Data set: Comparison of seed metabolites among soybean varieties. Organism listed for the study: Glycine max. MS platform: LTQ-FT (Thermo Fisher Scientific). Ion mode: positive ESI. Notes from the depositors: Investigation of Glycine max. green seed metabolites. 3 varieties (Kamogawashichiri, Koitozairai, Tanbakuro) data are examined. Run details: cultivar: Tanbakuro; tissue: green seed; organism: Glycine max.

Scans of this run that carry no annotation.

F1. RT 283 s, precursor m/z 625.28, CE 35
above 30% of base peak: 413.19, 607.37, 608.34 | 5-30%: 195.14, 381.38, 395.31, 411.38, 414.30, 593.38, 594.42 | below 5%: 609.56

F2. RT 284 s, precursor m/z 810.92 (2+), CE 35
above 30% of base peak: 680.11, 736.59 | 5-30%: 666.13, 667.03, 681.08, 722.66, 727.78, 737.54, 788.08, 793.80, 994.62, 1065.55, 1164.63, 1165.65, 1221.59, 1222.57

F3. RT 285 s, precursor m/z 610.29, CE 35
above 30% of base peak: 397.34, 448.25 | 5-30%: 195.19, 236.19, 365.20, 368.36, 396.41, 398.36, 436.20, 449.26, 577.33, 578.39 | below 5%: 366.27, 437.33

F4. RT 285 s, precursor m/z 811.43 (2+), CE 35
above 30% of base peak: 680.10, 736.65 | 5-30%: 666.07, 681.17, 722.73, 727.73, 737.65, 787.95, 788.67, 793.25, 794.12, 1065.54, 1066.60, 1164.60, 1165.58, 1166.65, 1221.55 | below 5%: 994.47

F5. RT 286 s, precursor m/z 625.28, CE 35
above 30% of base peak: 413.23, 607.32 | 5-30%: 381.25, 395.21, 411.38, 414.31, 593.36, 608.40 | below 5%: 396.43, 594.45

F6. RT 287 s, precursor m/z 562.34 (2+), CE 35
above 30% of base peak: 533.61 | 5-30%: 400.46, 401.37, 432.27, 475.15, 531.62, 532.59, 534.45, 535.07, 553.59, 799.48, 856.43, 857.52 | below 5%: 307.40, 442.02, 858.51

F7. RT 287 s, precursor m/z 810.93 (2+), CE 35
above 30% of base peak: 679.90, 680.51, 736.65 | 5-30%: 665.89, 666.59, 722.65, 723.55, 737.57, 787.83, 788.75, 793.22, 794.15, 1065.55, 1066.62, 1164.65, 1165.58, 1221.60, 1222.68

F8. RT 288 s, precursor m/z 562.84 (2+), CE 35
above 30% of base peak: 533.60, 534.55 | 5-30%: 400.51, 401.49, 432.28, 433.15, 475.06, 476.12, 484.03, 531.36, 532.13, 535.46, 553.60, 799.46, 856.49, 857.61 | below 5%: 307.32, 441.08

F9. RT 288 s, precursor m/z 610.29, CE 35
above 30% of base peak: 397.30, 448.30 | 5-30%: 195.15, 236.23, 365.28, 368.26, 396.40, 398.30, 436.21, 449.28, 577.34, 578.34 | below 5%: 366.23, 395.36

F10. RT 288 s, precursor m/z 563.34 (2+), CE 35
above 30% of base peak: 533.29, 534.13 | 5-30%: 307.26, 400.52, 432.36, 433.10, 441.19, 475.04, 476.24, 484.15, 531.70, 535.05, 553.66, 554.38, 799.46, 856.46, 857.53, 858.55

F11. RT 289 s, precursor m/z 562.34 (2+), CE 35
above 30% of base peak: 533.57, 534.56 | 5-30%: 400.32, 401.05, 432.54, 441.17, 475.15, 476.08, 531.71, 553.61, 799.41, 856.51, 857.54, 858.50 | below 5%: 307.31, 800.46

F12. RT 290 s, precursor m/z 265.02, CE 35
above 30% of base peak: 223.98 | 5-30%: 225.02, 241.77

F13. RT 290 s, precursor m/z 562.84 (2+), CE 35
above 30% of base peak: 533.66 | 5-30%: 400.47, 432.50, 441.33, 475.09, 476.20, 531.59, 532.81, 534.67, 553.62, 799.44, 856.46, 857.54 | below 5%: 307.32, 858.55

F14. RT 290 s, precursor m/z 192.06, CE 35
above 30% of base peak: 151.00 | 5-30%: 150.12, 151.98

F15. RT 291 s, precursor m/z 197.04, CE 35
above 30% of base peak: 151.08

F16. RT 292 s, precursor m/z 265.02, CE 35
above 30% of base peak: 223.99 | 5-30%: 225.09, 241.74

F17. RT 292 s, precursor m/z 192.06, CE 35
above 30% of base peak: 151.00 | 5-30%: 150.07

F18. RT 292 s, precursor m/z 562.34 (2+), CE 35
above 30% of base peak: 533.64, 534.60 | 5-30%: 307.25, 400.42, 401.48, 432.61, 441.72, 475.09, 484.01, 531.67, 532.80, 553.65, 856.54, 857.54 | below 5%: 433.61, 476.09, 799.46, 858.54

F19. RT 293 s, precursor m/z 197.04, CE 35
above 30% of base peak: 150.99

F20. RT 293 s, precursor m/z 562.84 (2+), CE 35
above 30% of base peak: 533.60 | 5-30%: 400.26, 401.03, 432.31, 433.07, 441.14, 475.09, 531.73, 532.57, 534.41, 535.02, 553.62, 799.41, 856.57, 857.53 | below 5%: 307.31, 441.99, 858.50

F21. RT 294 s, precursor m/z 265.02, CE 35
above 30% of base peak: 223.99 | 5-30%: 224.96, 241.86

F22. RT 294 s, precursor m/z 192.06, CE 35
above 30% of base peak: 150.97 | 5-30%: 150.07

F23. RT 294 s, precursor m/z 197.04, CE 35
above 30% of base peak: 150.99

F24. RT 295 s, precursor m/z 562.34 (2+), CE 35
above 30% of base peak: 533.61, 534.56 | 5-30%: 400.59, 432.30, 433.03, 475.08, 483.98, 531.36, 532.13, 553.60, 799.42, 856.49, 857.58 | below 5%: 307.36, 441.20, 858.55

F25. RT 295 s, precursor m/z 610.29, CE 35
above 30% of base peak: 397.29, 448.28 | 5-30%: 195.10, 236.12, 365.22, 368.25, 396.60, 398.30, 436.30, 449.29, 577.36, 578.37 | below 5%: 366.33, 450.31

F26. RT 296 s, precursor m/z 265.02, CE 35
above 30% of base peak: 223.97 | 5-30%: 225.07, 241.81

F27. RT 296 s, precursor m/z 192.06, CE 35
above 30% of base peak: 150.98 | 5-30%: 149.99, 151.90

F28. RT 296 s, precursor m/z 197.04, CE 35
above 30% of base peak: 151.02

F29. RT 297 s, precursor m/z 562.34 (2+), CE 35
above 30% of base peak: 533.34, 534.16 | 5-30%: 307.25, 400.51, 432.47, 441.61, 475.16, 476.10, 483.79, 484.62, 531.72, 534.92, 553.65, 799.37, 856.50, 857.52, 858.51 | below 5%: 401.34

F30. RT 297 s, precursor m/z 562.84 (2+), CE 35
above 30% of base peak: 533.69 | 5-30%: 400.57, 432.35, 442.02, 475.20, 531.67, 532.56, 534.60, 553.39, 554.12, 856.54, 857.56 | below 5%: 401.44, 441.19, 476.21, 799.50

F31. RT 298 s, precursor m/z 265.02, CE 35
above 30% of base peak: 223.96 | 5-30%: 224.96, 241.83

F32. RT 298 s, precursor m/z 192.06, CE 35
above 30% of base peak: 151.00 | 5-30%: 150.05, 152.03

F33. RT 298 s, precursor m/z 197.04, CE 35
above 30% of base peak: 150.98

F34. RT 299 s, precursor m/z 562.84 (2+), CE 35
above 30% of base peak: 533.65 | 5-30%: 400.56, 401.53, 432.38, 475.18, 531.68, 532.48, 534.62, 553.41, 554.13, 856.53, 857.54, 858.56 | below 5%: 307.33, 799.49

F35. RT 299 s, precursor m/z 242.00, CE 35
above 30% of base peak: 224.02 | 5-30%: 225.03, 241.78

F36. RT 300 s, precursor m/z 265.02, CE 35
above 30% of base peak: 224.00 | 5-30%: 224.96, 241.79

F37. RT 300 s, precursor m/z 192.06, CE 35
above 30% of base peak: 150.98 | 5-30%: 150.07 | below 5%: 152.02

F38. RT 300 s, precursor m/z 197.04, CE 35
above 30% of base peak: 150.97

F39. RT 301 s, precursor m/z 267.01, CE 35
above 30% of base peak: 225.07, 226.00 | 5-30%: 224.30, 227.06, 242.70, 243.82

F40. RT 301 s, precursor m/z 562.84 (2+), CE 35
above 30% of base peak: 533.60 | 5-30%: 400.55, 401.44, 432.28, 432.89, 441.23, 475.07, 484.07, 531.34, 532.11, 534.61, 553.62, 799.44, 856.51, 857.55, 858.57 | below 5%: 307.27, 475.81

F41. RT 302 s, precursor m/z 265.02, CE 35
above 30% of base peak: 223.95 | 5-30%: 224.98, 241.82

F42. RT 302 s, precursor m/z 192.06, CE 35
above 30% of base peak: 150.04, 150.99 | 5-30%: 151.95

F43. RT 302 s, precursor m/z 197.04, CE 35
above 30% of base peak: 150.99

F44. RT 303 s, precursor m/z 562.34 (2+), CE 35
above 30% of base peak: 531.73, 533.34, 534.12 | 5-30%: 307.38, 400.50, 401.36, 432.60, 441.12, 442.08, 474.95, 475.71, 483.97, 535.07, 553.33, 553.99, 799.44, 856.51, 857.56

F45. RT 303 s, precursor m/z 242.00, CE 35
above 30% of base peak: 223.96 | 5-30%: 225.02, 241.82

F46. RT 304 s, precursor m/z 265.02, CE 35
above 30% of base peak: 223.97 | 5-30%: 225.00, 241.78

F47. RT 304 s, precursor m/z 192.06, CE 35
above 30% of base peak: 150.01, 151.03 | 5-30%: 152.05

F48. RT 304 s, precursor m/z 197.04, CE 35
above 30% of base peak: 150.99

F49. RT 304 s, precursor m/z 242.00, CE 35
above 30% of base peak: 223.98 | 5-30%: 225.05, 241.77

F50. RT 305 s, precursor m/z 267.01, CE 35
above 30% of base peak: 224.98, 225.96 | 5-30%: 224.16, 226.98, 242.73, 243.82

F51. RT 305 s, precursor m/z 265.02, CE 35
above 30% of base peak: 223.98 | 5-30%: 225.00, 241.75

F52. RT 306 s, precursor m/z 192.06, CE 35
above 30% of base peak: 150.06, 151.00 | 5-30%: 151.95

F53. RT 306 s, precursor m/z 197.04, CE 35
above 30% of base peak: 150.98

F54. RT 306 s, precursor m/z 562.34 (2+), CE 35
above 30% of base peak: 533.64 | 5-30%: 400.49, 432.33, 474.93, 475.57, 531.66, 532.60, 534.62, 553.62, 799.49, 856.52, 857.53 | below 5%: 210.19, 307.30, 433.10, 441.08, 442.13

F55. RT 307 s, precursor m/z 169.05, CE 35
above 30% of base peak: 128.01 | 5-30%: 129.00, 146.02, 149.94

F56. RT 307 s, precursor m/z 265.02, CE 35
above 30% of base peak: 223.96 | 5-30%: 224.98, 241.79

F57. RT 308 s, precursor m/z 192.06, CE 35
above 30% of base peak: 150.04, 151.01 | 5-30%: 151.94

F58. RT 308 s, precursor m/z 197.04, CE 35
above 30% of base peak: 150.97

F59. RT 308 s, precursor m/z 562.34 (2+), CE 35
above 30% of base peak: 533.53, 534.55 | 5-30%: 307.25, 400.56, 432.58, 441.14, 475.10, 476.06, 531.68, 553.63, 799.43, 856.53, 857.51, 858.49 | below 5%: 484.11, 554.56

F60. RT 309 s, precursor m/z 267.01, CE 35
above 30% of base peak: 224.98, 225.96 | 5-30%: 224.17, 226.95, 242.78, 243.81, 249.07

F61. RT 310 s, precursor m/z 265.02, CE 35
above 30% of base peak: 224.00 | 5-30%: 224.98, 241.75 | below 5%: 242.85

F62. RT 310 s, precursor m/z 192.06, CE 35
above 30% of base peak: 149.98, 151.02, 152.03

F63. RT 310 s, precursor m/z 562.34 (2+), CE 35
above 30% of base peak: 531.70, 533.35, 534.12 | 5-30%: 210.20, 307.22, 400.52, 432.28, 433.01, 475.07, 476.11, 483.91, 535.05, 553.38, 554.09, 799.46, 856.46, 857.55, 858.58

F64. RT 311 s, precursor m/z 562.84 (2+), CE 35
above 30% of base peak: 533.54 | 5-30%: 307.37, 400.27, 401.05, 432.55, 475.07, 531.68, 534.45, 535.15, 553.58, 799.37, 856.52, 857.58 | below 5%: 441.12

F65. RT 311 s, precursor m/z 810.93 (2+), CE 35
above 30% of base peak: 680.09, 736.63 | 5-30%: 665.98, 666.86, 681.16, 722.31, 722.96, 727.76, 737.43, 788.17, 793.60, 994.53, 1065.53, 1066.68, 1164.51, 1165.56, 1221.64 | below 5%: 728.60

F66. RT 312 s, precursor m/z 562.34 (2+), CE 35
above 30% of base peak: 533.63, 534.48 | 5-30%: 307.21, 400.60, 432.31, 433.11, 474.93, 475.58, 531.65, 532.48, 540.64, 553.40, 554.11, 856.46, 857.55, 858.50 | below 5%: 441.21, 484.10

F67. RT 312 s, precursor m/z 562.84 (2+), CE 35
above 30% of base peak: 533.56 | 5-30%: 400.48, 432.58, 474.99, 476.03, 531.60, 534.63, 553.72, 799.39, 856.45, 857.58 | below 5%: 441.20

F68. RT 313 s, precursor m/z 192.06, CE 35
above 30% of base peak: 149.91, 150.98, 152.05 | 5-30%: 170.10, 171.03

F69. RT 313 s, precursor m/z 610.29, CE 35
above 30% of base peak: 397.31, 448.29 | 5-30%: 195.19, 236.22, 365.37, 366.34, 368.16, 396.52, 398.32, 436.17, 449.28, 577.27, 578.32 | below 5%: 399.37, 592.26

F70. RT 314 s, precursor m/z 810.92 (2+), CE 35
above 30% of base peak: 680.05, 736.64 | 5-30%: 665.80, 666.56, 681.05, 722.63, 728.29, 737.56, 788.21, 793.20, 793.98, 994.60, 1065.60, 1164.59, 1165.57, 1166.75, 1221.66, 1222.75

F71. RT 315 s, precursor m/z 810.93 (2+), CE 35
above 30% of base peak: 680.08, 736.62 | 5-30%: 666.12, 681.02, 722.69, 723.52, 728.05, 737.39, 788.14, 793.05, 793.94, 994.40, 1065.55, 1066.62, 1164.50, 1165.62, 1221.56, 1222.82

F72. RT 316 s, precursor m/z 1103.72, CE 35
above 30% of base peak: 665.37, 666.40, 1043.44 | 5-30%: 339.31, 485.41, 486.43, 514.39, 607.28, 632.23, 647.30, 648.38, 834.37, 891.43, 892.57, 893.56, 1044.51, 1083.64, 1084.71

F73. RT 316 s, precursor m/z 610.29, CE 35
above 30% of base peak: 397.32, 448.23 | 5-30%: 195.16, 236.27, 365.28, 368.10, 396.65, 398.29, 436.22, 449.30, 577.32 | below 5%: 366.33, 511.06, 578.34

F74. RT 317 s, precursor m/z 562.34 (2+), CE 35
above 30% of base peak: 531.67, 533.52 | 5-30%: 343.40, 400.54, 432.62, 441.14, 475.24, 476.15, 532.48, 534.35, 535.01, 553.85, 856.50, 857.60 | below 5%: 433.80
